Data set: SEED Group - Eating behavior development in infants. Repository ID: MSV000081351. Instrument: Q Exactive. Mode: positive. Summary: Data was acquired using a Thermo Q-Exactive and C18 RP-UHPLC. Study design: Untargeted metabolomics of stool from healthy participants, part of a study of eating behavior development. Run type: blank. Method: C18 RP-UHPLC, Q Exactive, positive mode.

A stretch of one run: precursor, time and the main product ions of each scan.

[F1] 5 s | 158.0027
55.935 | 8; 78.997 | 8; 84.960 | 3; 86.096 | 2; 97.007 | 44; 106.992 | 42; 112.112 | 7; 125.002 | 100; 125.961 | 2; 128.951 | 8; 135.945 | 4; 146.961 | 6; 153.956 | 3

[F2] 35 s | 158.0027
55.935 | 6; 78.997 | 8; 84.960 | 2; 97.007 | 46; 106.992 | 45; 112.112 | 3; 125.002 | 100; 128.951 | 6; 135.945 | 3; 146.961 | 4; 153.956 | 2

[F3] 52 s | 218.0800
56.965 | 6; 84.960 | 37; 102.970 | 9; 131.001 | 7; 149.012 | 13; 162.921 | 6; 177.007 | 6; 180.931 | 8; 182.935 | 10; 191.941 | 35; 194.943 | 35; 200.128 | 100; 200.164 | 9; 200.926 | 13; 200.946 | 27; 205.938 | 7; 208.926 | 6; 218.081 | 29

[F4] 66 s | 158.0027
55.935 | 6; 78.997 | 8; 84.960 | 2; 97.007 | 45; 106.992 | 44; 125.002 | 100; 128.950 | 6; 135.945 | 3; 146.961 | 4; 153.956 | 2

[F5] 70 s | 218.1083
56.965 | 7; 84.960 | 43; 88.952 | 7; 102.970 | 9; 149.012 | 15; 162.921 | 6; 173.012 | 8; 177.007 | 9; 180.931 | 12; 182.935 | 11; 191.022 | 9; 191.941 | 37; 194.943 | 38; 200.128 | 100; 200.164 | 9; 200.926 | 11; 200.946 | 22; 218.108 | 38

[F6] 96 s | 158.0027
55.935 | 5; 78.997 | 8; 84.960 | 2; 97.007 | 45; 106.992 | 43; 125.002 | 100; 128.951 | 5; 135.945 | 3; 146.961 | 4

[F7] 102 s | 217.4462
56.965 | 6; 72.081 | 5; 84.960 | 52; 102.970 | 12; 131.001 | 5; 149.012 | 14; 176.936 | 6; 177.007 | 7; 182.936 | 12; 190.086 | 6; 191.941 | 47; 193.947 | 4; 194.943 | 41; 199.996 | 7; 200.128 | 100; 200.164 | 12; 200.946 | 30; 205.938 | 5

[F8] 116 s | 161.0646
56.965 | 6; 72.081 | 4; 72.937 | 8; 84.960 | 100; 90.948 | 5; 100.075 | 4; 102.970 | 22; 113.964 | 37; 114.128 | 7; 120.981 | 12; 125.002 | 4; 125.986 | 3; 126.044 | 4; 131.974 | 16; 138.034 | 19; 139.051 | 7; 143.997 | 9; 161.065 | 7

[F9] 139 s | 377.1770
80.047 | 3; 84.960 | 5; 193.893 | 3; 200.937 | 3; 227.200 | 74; 252.843 | 3; 290.896 | 18; 308.907 | 11; 313.204 | 4; 331.215 | 3; 336.871 | 3; 348.860 | 5; 350.868 | 3; 354.886 | 7; 361.337 | 3; 377.178 | 100

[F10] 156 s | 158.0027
55.935 | 2; 78.997 | 9; 97.008 | 45; 106.992 | 46; 125.002 | 100; 128.951 | 3

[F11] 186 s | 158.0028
78.997 | 8; 97.008 | 44; 106.992 | 43; 125.002 | 100

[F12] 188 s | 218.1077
56.965 | 8; 84.960 | 27; 131.002 | 7; 149.012 | 22; 172.953 | 12; 177.007 | 11; 180.931 | 8; 182.936 | 6; 190.086 | 6; 191.942 | 12; 194.944 | 9; 199.997 | 7; 200.128 | 100; 200.165 | 6; 200.926 | 8; 200.946 | 7; 201.132 | 6; 218.108 | 38

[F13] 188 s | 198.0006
84.960 | 5; 97.007 | 2; 106.992 | 6; 125.002 | 14; 156.974 | 7; 158.003 | 6; 174.985 | 100; 175.955 | 4; 175.984 | 3; 176.013 | 3; 179.990 | 4; 198.001 | 34

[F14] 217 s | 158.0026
78.997 | 8; 97.007 | 44; 106.992 | 43; 125.002 | 100

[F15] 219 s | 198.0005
84.960 | 6; 97.007 | 3; 106.992 | 11; 125.002 | 23; 156.974 | 7; 158.003 | 10; 170.118 | 2; 174.985 | 100; 175.955 | 4; 175.984 | 3; 176.013 | 5; 179.990 | 5; 184.960 | 2; 198.001 | 36

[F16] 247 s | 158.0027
78.997 | 8; 84.960 | 2; 97.008 | 47; 106.992 | 43; 125.002 | 100

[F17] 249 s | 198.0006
84.960 | 8; 97.007 | 6; 106.992 | 18; 125.002 | 39; 156.974 | 7; 158.003 | 17; 170.118 | 3; 174.985 | 100; 175.955 | 5; 175.984 | 3; 176.013 | 10; 179.117 | 2; 179.990 | 4; 184.960 | 3; 198.001 | 36

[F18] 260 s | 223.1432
84.960 | 5; 113.964 | 11; 131.974 | 3; 141.958 | 9; 155.975 | 10; 158.970 | 4; 159.969 | 11; 174.984 | 5; 176.981 | 100; 177.956 | 5; 177.980 | 4; 181.133 | 4; 181.985 | 6; 194.991 | 16; 195.149 | 6; 199.996 | 88; 200.971 | 5; 223.143 | 8

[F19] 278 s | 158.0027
78.997 | 8; 84.960 | 3; 97.007 | 43; 102.091 | 9; 106.992 | 41; 112.112 | 3; 125.002 | 100

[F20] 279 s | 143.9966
56.965 | 11; 62.929 | 5; 70.013 | 9; 79.018 | 66; 84.960 | 100; 88.023 | 34; 97.008 | 3; 98.096 | 5; 99.044 | 3; 102.970 | 21; 103.955 | 3; 120.023 | 11; 120.981 | 8; 121.966 | 33; 122.019 | 10

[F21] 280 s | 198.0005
84.960 | 10; 97.008 | 7; 106.992 | 24; 125.002 | 57; 156.974 | 8; 158.003 | 27; 163.962 | 7; 170.117 | 5; 172.968 | 3; 174.985 | 100; 175.955 | 7; 175.984 | 3; 176.013 | 14; 179.118 | 2; 179.990 | 5; 180.102 | 3; 184.960 | 3; 198.001 | 36

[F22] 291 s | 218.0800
84.960 | 16; 88.952 | 4; 95.049 | 4; 105.034 | 4; 131.002 | 7; 149.012 | 26; 154.942 | 7; 172.076 | 7; 172.952 | 11; 177.007 | 9; 180.931 | 7; 190.086 | 4; 190.964 | 4; 191.941 | 3; 199.997 | 9; 200.070 | 4; 200.128 | 100; 218.081 | 27

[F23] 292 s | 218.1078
56.965 | 7; 70.065 | 4; 84.081 | 4; 84.960 | 13; 95.049 | 4; 149.012 | 13; 154.941 | 7; 169.943 | 4; 172.952 | 16; 172.967 | 4; 177.006 | 4; 183.941 | 4; 190.086 | 3; 190.963 | 4; 194.944 | 7; 200.128 | 100; 201.131 | 3; 218.108 | 43

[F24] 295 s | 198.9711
74.097 | 7; 78.997 | 4; 84.960 | 14; 97.008 | 17; 102.970 | 3; 106.992 | 43; 125.002 | 100; 128.951 | 4; 158.003 | 46; 163.963 | 3; 170.118 | 3; 174.985 | 37; 175.955 | 8; 175.983 | 3; 176.013 | 27; 176.980 | 11; 181.097 | 3; 184.961 | 3

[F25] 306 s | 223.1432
84.960 | 4; 113.964 | 16; 131.974 | 6; 141.958 | 13; 155.975 | 12; 158.970 | 4; 159.969 | 15; 176.980 | 95; 177.957 | 5; 177.980 | 5; 181.133 | 4; 181.985 | 6; 194.991 | 18; 195.148 | 4; 199.996 | 100; 200.972 | 10; 200.997 | 5; 223.143 | 8

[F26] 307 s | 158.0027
56.965 | 2; 78.997 | 8; 84.960 | 4; 86.096 | 3; 90.977 | 3; 97.007 | 45; 102.091 | 4; 106.992 | 41; 112.076 | 3; 112.112 | 5; 125.002 | 100; 128.019 | 2; 148.018 | 2

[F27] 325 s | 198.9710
74.097 | 10; 78.997 | 4; 84.960 | 13; 97.008 | 17; 102.970 | 4; 106.992 | 50; 125.002 | 100; 128.951 | 6; 149.060 | 5; 158.003 | 43; 163.962 | 4; 170.117 | 4; 174.985 | 22; 175.955 | 6; 176.013 | 25; 176.981 | 10; 181.097 | 4; 184.961 | 4

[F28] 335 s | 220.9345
84.960 | 4; 90.977 | 100; 156.974 | 3; 174.985 | 29; 179.990 | 2; 198.001 | 14

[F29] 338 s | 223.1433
90.976 | 6; 113.964 | 20; 131.974 | 7; 141.959 | 16; 155.975 | 17; 156.982 | 6; 158.970 | 5; 159.969 | 23; 176.981 | 100; 177.957 | 10; 177.980 | 5; 181.986 | 6; 194.991 | 19; 195.149 | 8; 199.996 | 96; 200.972 | 13; 200.997 | 5; 223.143 | 12

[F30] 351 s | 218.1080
70.065 | 3; 72.081 | 3; 84.960 | 12; 87.044 | 5; 131.001 | 4; 149.012 | 17; 163.962 | 6; 167.023 | 3; 172.074 | 4; 172.953 | 19; 190.085 | 5; 190.962 | 3; 200.070 | 4; 200.128 | 100; 200.164 | 5; 200.925 | 4; 201.131 | 3; 218.108 | 53

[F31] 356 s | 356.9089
57.070 | 2; 73.029 | 2; 81.070 | 2; 84.081 | 2; 90.977 | 100; 220.935 | 67; 288.921 | 19; 320.859 | 4; 338.868 | 3

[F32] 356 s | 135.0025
56.965 | 14; 71.029 | 34; 80.035 | 7; 83.038 | 3; 84.960 | 100; 86.096 | 4; 88.076 | 4; 92.950 | 4; 102.970 | 24; 106.086 | 4; 111.020 | 2; 113.964 | 2; 116.071 | 5; 120.981 | 11; 125.987 | 2

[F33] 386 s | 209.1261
84.960 | 100; 85.963 | 4; 102.970 | 22; 112.076 | 4; 120.981 | 10; 125.986 | 12; 143.997 | 31; 145.000 | 5; 150.091 | 2; 162.007 | 3; 164.107 | 4; 184.969 | 3; 186.965 | 4; 209.126 | 15

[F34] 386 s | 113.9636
62.024 | 3; 70.029 | 6; 71.029 | 100; 72.937 | 5; 80.034 | 22; 96.008 | 3; 100.024 | 5

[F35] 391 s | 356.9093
81.070 | 3; 90.977 | 100; 121.101 | 2; 220.935 | 61; 288.922 | 22; 320.859 | 7; 338.869 | 2

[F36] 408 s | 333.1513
60.016 | 2; 62.009 | 2; 71.086 | 2; 77.942 | 2; 123.000 | 3; 135.003 | 28; 149.059 | 6; 227.200 | 44; 236.966 | 3; 269.141 | 3; 333.151 | 100

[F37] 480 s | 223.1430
102.948 | 6; 113.964 | 18; 114.948 | 9; 131.974 | 6; 132.959 | 13; 137.964 | 17; 141.959 | 12; 153.959 | 7; 155.975 | 100; 156.982 | 32; 159.946 | 8; 159.969 | 14; 174.993 | 18; 177.956 | 66; 182.962 | 6; 195.149 | 7; 200.972 | 68; 223.142 | 12

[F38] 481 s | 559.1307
62.008 | 6; 73.076 | 7; 167.028 | 7; 171.138 | 14; 190.115 | 7; 408.017 | 7; 430.897 | 7; 488.680 | 8; 524.610 | 8; 553.929 | 8; 559.132 | 100

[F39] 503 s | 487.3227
73.028 | 14; 89.059 | 15; 124.099 | 8; 149.076 | 6; 173.788 | 6; 193.898 | 7; 212.153 | 7; 252.979 | 6; 347.343 | 10; 487.323 | 100

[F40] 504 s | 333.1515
129.988 | 14; 227.200 | 30; 286.860 | 6; 309.877 | 3; 333.151 | 100

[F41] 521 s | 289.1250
90.977 | 16; 117.056 | 4; 184.889 | 17; 289.125 | 100

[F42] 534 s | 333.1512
52.934 | 2; 62.982 | 3; 90.976 | 3; 108.107 | 2; 129.987 | 17; 138.141 | 2; 145.895 | 2; 182.886 | 2; 227.200 | 16; 256.812 | 2; 333.152 | 100

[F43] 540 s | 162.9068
53.923 | 39; 109.117 | 43; 116.053 | 59; 121.065 | 100; 162.907 | 84

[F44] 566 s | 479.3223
62.987 | 5; 98.984 | 21; 101.966 | 5; 124.937 | 25; 140.068 | 5; 197.226 | 5; 247.177 | 5; 479.322 | 100
